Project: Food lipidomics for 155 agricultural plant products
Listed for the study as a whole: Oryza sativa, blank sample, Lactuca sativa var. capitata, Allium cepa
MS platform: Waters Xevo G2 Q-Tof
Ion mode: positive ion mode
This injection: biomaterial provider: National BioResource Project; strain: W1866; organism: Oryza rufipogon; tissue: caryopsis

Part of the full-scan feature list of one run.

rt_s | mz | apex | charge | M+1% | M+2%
585 | 960.8886 | 1.2e3 | - | - | -
585 | 988.8878 | 1.1e3 | - | - | -
587 | 944.8565 | 1.9e3 | - | - | -
587 | 876.8148 | 1.0e3 | - | - | -
587 | 211.0955 | 6.7e2 | - | - | -
589 | 980.8781 | 5.9e2 | - | - | -
591 | 1001.8835 | 1.3e3 | - | - | -
591 | 931.6558 | 1.2e3 | - | - | -
591 | 1060.9499 | 1.0e3 | - | - | -
592 | 1047.9360 | 1.5e3 | - | - | -
592 | 944.8356 | 1.2e3 | - | - | -
592 | 986.8974 | 7.6e2 | - | - | -
592 | 1004.8826 | 6.8e2 | - | - | -
592 | 1061.9230 | 5.9e2 | - | - | -
594 | 251.1863 | 1.7e3 | - | - | -
594 | 1046.9347 | 1.3e3 | - | - | -
594 | 708.6661 | 1.5e3 | - | - | -
594 | 123.0807 | 6.6e2 | - | - | -
595 | 409.3859 | 7.8e2 | - | - | -
595 | 171.0987 | 6.1e2 | - | - | -
596 | 228.1969 | 1.7e3 | - | - | -
596 | 848.7749 | 8.0e2 | - | - | -
596 | 288.1802 | 6.5e2 | - | - | -
597 | 193.1465 | 9.0e2 | - | - | -
597 | 183.1030 | 8.1e2 | - | - | -
597 | 103.1153 | 7.6e2 | - | - | -
598 | 190.9585 | 1.4e3 | - | - | -
598 | 155.1082 | 6.4e2 | - | - | -
599 | 420.3189 | 1.4e3 | - | - | -
599 | 696.6637 | 1.3e3 | - | - | -
599 | 963.8289 | 1.1e3 | - | - | -
599 | 399.3474 | 1.0e3 | - | - | -
599 | 987.8309 | 8.7e2 | - | - | -
599 | 1026.9081 | 8.0e2 | 1 | 91 | -
599 | 413.2641 | 5.9e2 | - | - | -
599 | 985.8771 | 5.9e2 | - | - | -
600 | 962.7999 | 1.9e3 | - | - | -
600 | 383.3651 | 1.1e3 | - | - | -
600 | 1072.9399 | 8.6e2 | - | - | -
601 | 978.7936 | 1.4e3 | - | - | -
601 | 251.1678 | 9.9e2 | - | - | -
601 | 384.3747 | 8.1e2 | - | - | -
601 | 970.8567 | 1.4e3 | - | - | -
601 | 211.1279 | 1.3e3 | - | - | -
601 | 193.1433 | 1.1e3 | - | - | -
601 | 851.7890 | 7.5e2 | - | - | -
602 | 449.3337 | 7.4e2 | - | - | -
602 | 183.1012 | 6.3e2 | - | - | -
602 | 874.7875 | 8.3e2 | - | - | -
602 | 923.8083 | 6.5e2 | - | - | -
603 | 878.8046 | 8.8e2 | - | - | -
603 | 309.2263 | 6.9e2 | - | - | -
604 | 427.3761 | 1.8e3 | - | - | -
604 | 151.0969 | 1.1e3 | - | - | -
604 | 384.3636 | 9.5e2 | - | - | -
604 | 903.7910 | 6.3e2 | - | - | -
605 | 251.1854 | 1.4e3 | - | - | -
605 | 901.7811 | 8.4e2 | - | - | -
606 | 902.7734 | 1.3e3 | - | - | -
606 | 901.7649 | 1.3e3 | - | - | -
607 | 978.8667 | 5.9e2 | - | - | -
608 | 906.6384 | 1.3e3 | - | - | -
608 | 1024.9307 | 1.0e3 | - | - | -
608 | 895.8406 | 9.9e2 | - | - | -
608 | 211.1355 | 6.8e2 | - | - | -
610 | 977.8862 | 1.6e3 | - | - | -
610 | 962.8896 | 1.3e3 | - | - | -
610 | 423.3995 | 1.0e3 | - | - | -
610 | 990.9080 | 7.6e2 | - | - | -
610 | 980.8697 | 6.6e2 | - | - | -
610 | 922.8294 | 6.3e2 | - | - | -
610 | 102.0929 | 6.0e2 | - | - | -
612 | 1020.8909 | 9.5e2 | - | - | -
612 | 898.8045 | 7.7e2 | - | - | -
613 | 988.8768 | 6.9e2 | - | - | -
614 | 955.8155 | 8.3e2 | - | - | -
614 | 1016.9315 | 6.4e2 | - | - | -
614 | 1006.9146 | 6.0e2 | - | - | -
616 | 103.1115 | 1.1e3 | - | - | -
616 | 399.3422 | 8.6e2 | - | - | -
616 | 420.3342 | 6.3e2 | - | - | -
616 | 900.8263 | 6.1e2 | - | - | -
616 | 114.0916 | 5.9e2 | - | - | -
617 | 371.3112 | 1.2e3 | - | - | -
617 | 171.1493 | 1.1e3 | - | - | -
617 | 227.1289 | 7.6e2 | - | - | -
619 | 211.1376 | 6.7e2 | - | - | -
619 | 876.8232 | 6.5e2 | - | - | -
619 | 449.3341 | 6.2e2 | - | - | -
621 | 1029.9220 | 1.8e3 | - | - | -
621 | 959.7708 | 8.7e2 | - | - | -
621 | 1074.9570 | 7.6e2 | - | - | -
621 | 393.2859 | 6.0e2 | - | - | -
621 | 111.0915 | 5.9e2 | - | - | -
623 | 188.9577 | 1.7e3 | - | - | -
623 | 399.3493 | 7.4e2 | - | - | -
623 | 207.1579 | 6.4e2 | - | - | -
624 | 420.3222 | 1.3e3 | - | - | -
624 | 894.8531 | 6.4e2 | - | - | -
624 | 876.7911 | 6.3e2 | - | - | -
